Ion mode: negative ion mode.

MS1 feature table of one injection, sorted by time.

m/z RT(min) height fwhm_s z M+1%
189.882 9.34 1.2e1 34 - -
326.818 9.34 1.1e1 6 - -
236.864 9.35 1.5e1 8 - -
244.852 9.37 2.3e1 13 - -
531.703 9.37 2.2e1 6 - -
104.926 9.37 1.1e1 17 - -
368.718 9.37 1.0e1 8 - -
644.613 9.37 9.4e0 10 - -
502.627 9.37 9.1e0 6 - -
253.835 9.37 9.1e0 10 - -
112.981 9.37 8.3e0 8 - -
430.794 9.39 1.8e1 9 - -
204.882 9.39 1.4e1 11 - -
361.700 9.39 1.1e1 6 - -
634.660 9.39 9.6e0 7 - -
418.777 9.40 2.1e1 28 - -
245.849 9.40 1.6e1 11 - -
357.715 9.40 1.3e1 7 - -
217.818 9.42 1.5e1 12 - -
527.702 9.44 2.3e1 10 - -
243.856 9.44 1.9e1 8 - -
163.884 9.44 1.4e1 11 - -
341.827 9.44 7.1e0 10 - -
490.657 9.45 8.4e0 6 - -
526.712 9.45 7.1e0 8 - -
117.921 9.47 1.4e1 10 - -
488.631 9.47 8.1e0 10 - -
218.821 9.49 2.0e1 6 - -
246.853 9.51 2.8e1 28 - -
482.705 9.51 1.7e1 8 - -
188.883 9.51 1.7e1 16 - -
178.842 9.51 1.3e1 9 - -
533.676 9.51 1.2e1 11 - -
202.885 9.52 2.5e1 5 - -
603.637 9.52 8.1e0 10 - -
176.855 9.54 1.9e1 11 - -
102.962 9.54 1.5e1 7 - -
488.781 9.56 1.3e1 10 - -
536.691 9.56 1.3e1 8 - -
528.674 9.56 1.3e1 11 - -
632.570 9.57 1.5e1 8 - -
296.863 9.57 9.1e0 10 - -
550.636 9.57 9.1e0 12 - -
420.785 9.59 1.1e1 15 - -
320.743 9.61 2.5e1 6 - -
140.896 9.61 2.3e1 15 - -
494.712 9.61 1.4e1 9 - -
192.883 9.61 1.3e1 13 - -
236.864 9.61 1.3e1 12 - -
542.715 9.61 9.1e0 10 - -
142.888 9.62 2.7e1 19 - -
301.774 9.62 2.4e1 21 - -
148.897 9.62 2.3e1 24 - -
342.849 9.62 2.3e1 9 - -
363.718 9.62 1.6e1 5 - -
300.860 9.62 1.0e1 10 - -
104.929 9.62 1.0e1 11 - -
128.925 9.62 6.1e0 7 - -
344.852 9.64 2.6e1 7 - -
174.892 9.64 1.4e1 13 - -
248.857 9.64 1.0e1 15 - -
101.964 9.66 2.0e1 33 - -
117.924 9.66 1.7e1 23 - -
187.881 9.66 1.7e1 27 - -
359.716 9.66 1.4e1 14 - -
365.714 9.66 1.4e1 9 - -
126.900 9.66 1.0e1 9 - -
112.984 9.66 8.7e0 11 - -
345.846 9.66 6.1e0 8 - -
216.816 9.68 1.8e1 19 - -
316.855 9.68 1.2e1 13 - -
781.194 9.68 1.1e1 16 - -
314.850 9.68 9.1e0 5 - -
581.544 9.68 6.1e0 8 - -
261.820 9.69 1.9e1 14 - -
321.744 9.69 1.4e1 12 - -
566.688 9.69 1.3e1 11 - -
239.809 9.69 9.1e0 12 - -
439.663 9.69 7.1e0 8 - -
368.962 9.71 1.8e1 6 - -
129.928 9.71 9.1e0 14 - -
438.686 9.71 8.1e0 8 - -
307.774 9.73 2.6e1 7 - -
174.857 9.73 2.6e1 18 - -
176.854 9.73 2.1e1 15 - -
342.845 9.73 2.0e1 11 - -
237.863 9.73 1.5e1 9 - -
188.881 9.74 1.4e1 4 - -
217.825 9.74 1.4e1 9 - -
452.742 9.74 1.2e1 9 - -
639.572 9.74 7.1e0 9 - -
640.622 9.76 1.7e1 10 - -
204.887 9.76 1.5e1 13 - -
346.825 9.76 1.3e1 14 - -
300.790 9.78 2.6e1 5 - -
226.819 9.78 1.0e1 8 - -
531.696 9.79 2.1e1 11 - -
166.887 9.79 2.1e1 35 - -
358.716 9.79 1.8e1 10 - -
410.721 9.79 1.3e1 7 - -
136.886 9.79 1.2e1 39 - -
239.815 9.79 7.1e0 11 - -
259.815 9.81 2.6e1 8 - -
222.826 9.81 1.9e1 13 - -
430.785 9.81 1.9e1 8 - -
248.924 9.81 1.5e1 7 - -
319.742 9.81 1.4e1 11 - -
239.874 9.81 1.2e1 8 - -
748.496 9.81 8.2e0 6 - -
301.772 9.85 2.3e1 13 - -
271.849 9.85 7.6e0 14 - -
126.902 9.86 9.1e0 14 - -
303.777 9.88 2.4e1 16 - -
184.884 9.88 2.0e1 16 - -
188.884 9.88 1.5e1 15 - -
214.821 9.88 1.2e1 9 - -
309.767 9.88 1.1e1 8 - -
234.864 9.88 1.1e1 10 - -
118.920 9.88 1.0e1 10 - -
420.776 9.90 1.3e1 11 - -
102.964 9.90 1.2e1 6 - -
412.748 9.90 1.1e1 9 - -
298.784 9.91 2.4e1 12 - -
256.816 9.91 1.6e1 9 - -
236.869 9.91 1.2e1 9 - -
622.580 9.91 6.9e0 7 - -
261.813 9.93 1.7e1 13 - -
425.788 9.95 6.1e0 5 - -
265.145 9.95 5.1e0 7 - -
246.851 9.96 2.7e1 42 - -
531.703 9.96 1.9e1 12 - -
314.764 9.96 1.4e1 11 - -
187.881 9.96 1.3e1 18 - -
271.857 9.96 8.1e0 12 - -
142.891 9.98 2.4e1 19 - -
245.811 9.98 1.7e1 14 - -
102.960 9.98 1.7e1 5 - -
344.848 10.00 2.6e1 24 - -
190.884 10.00 2.4e1 12 - -
220.824 10.00 2.1e1 9 - -
238.860 10.00 1.8e1 16 - -
294.797 10.00 1.2e1 9 - -
321.746 10.00 1.1e1 7 - -
379.695 10.00 1.0e1 6 - -
582.598 10.00 7.1e0 6 - -
307.775 10.02 2.2e1 10 - -
192.881 10.02 1.6e1 5 - -
414.746 10.02 1.5e1 8 - -
358.717 10.02 1.4e1 11 - -
243.854 10.03 1.8e1 17 - -
444.696 10.03 1.5e1 7 - -
390.775 10.03 1.2e1 11 - -
411.725 10.03 1.0e1 9 - -
240.861 10.05 2.5e1 7 - -
148.896 10.05 2.1e1 9 - -
418.788 10.05 1.8e1 8 - -
118.922 10.05 1.4e1 14 - -
250.929 10.05 9.2e0 18 - -
529.706 10.08 2.1e1 18 - -
117.924 10.08 2.1e1 9 - -
180.933 10.08 1.3e1 13 - -
239.868 10.08 1.2e1 14 - -
340.844 10.12 2.5e1 10 - -
102.963 10.12 1.8e1 12 - -
166.887 10.12 1.5e1 13 - -
246.808 10.13 1.6e1 9 - -
324.741 10.13 1.6e1 6 - -
198.891 10.13 1.2e1 7 - -
208.865 10.13 1.2e1 14 - -
428.756 10.13 1.0e1 10 - -
647.606 10.13 9.1e0 5 - -
494.714 10.15 2.3e1 6 - -
303.774 10.15 2.2e1 8 - -
490.774 10.15 1.7e1 9 - -
182.933 10.15 8.1e0 9 - -
118.892 10.15 8.1e0 10 - -
307.776 10.17 2.6e1 21 - -
145.894 10.17 2.4e1 8 - -
101.965 10.17 2.1e1 37 - -
176.855 10.17 1.8e1 4 - -
218.817 10.17 1.5e1 9 - -
158.934 10.17 1.4e1 18 - -
118.917 10.19 7.2e0 8 - -
305.773 10.20 2.7e1 8 - -
148.900 10.20 2.3e1 7 - -
316.857 10.20 2.1e1 12 - -
176.889 10.20 1.2e1 7 - -
310.774 10.22 2.4e1 13 - -
360.722 10.22 2.3e1 8 - -
244.853 10.22 1.9e1 22 - -
721.349 10.22 1.3e1 13 - -
137.003 10.24 1.9e1 6 - -
216.822 10.24 1.8e1 12 - -
444.686 10.24 1.3e1 5 - -
594.653 10.24 6.1e0 8 - -
188.879 10.25 1.7e1 29 - -
401.796 10.27 2.4e1 30 - -
186.928 10.27 1.0e1 10 - -
250.933 10.29 1.0e1 8 - -
260.813 10.30 2.5e1 14 - -
